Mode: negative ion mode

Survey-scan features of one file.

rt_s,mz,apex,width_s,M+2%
1040,197.852,1.2e1,4,-
1040,132.919,1.0e1,6,-
1041,700.481,3.0e1,4,-
1041,132.900,2.6e1,19,-
1041,220.820,2.4e1,3,-
1041,202.855,1.3e1,5,-
1041,899.661,1.1e1,4,-
1041,138.891,7.1e0,4,-
1042,137.890,2.0e1,12,-
1042,195.815,1.1e1,4,-
1042,235.820,1.9e1,7,-
1043,237.809,1.0e1,5,-
1043,466.334,1.9e1,4,-
1044,683.483,3.5e1,8,-
1044,710.564,1.4e1,4,-
1044,216.838,1.3e1,4,-
1044,685.480,1.1e1,5,-
1044,578.416,4.9e0,4,-
1044,645.506,9.1e0,5,-
1045,263.160,3.8e1,20,-
1045,485.277,3.8e1,8,-
1045,925.215,2.8e1,5,-
1045,482.329,2.6e1,5,-
1045,150.891,1.5e1,5,-
1046,222.839,2.0e1,3,-
1046,486.291,1.9e1,3,-
1046,1133.839,1.1e1,6,-
1046,132.868,9.8e0,6,-
1047,118.899,3.9e1,22,-
1047,452.323,1.8e1,10,-
1047,160.843,9.1e0,5,-
1047,789.594,6.1e0,4,-
1047,132.987,5.5e0,5,-
1048,236.815,2.6e1,10,-
1048,145.918,8.1e0,5,-
1048,835.625,8.1e0,2,-
1048,132.922,7.7e0,5,-
1049,325.179,3.2e1,10,-
1049,102.930,1.9e1,7,-
1049,713.157,2.7e1,6,-
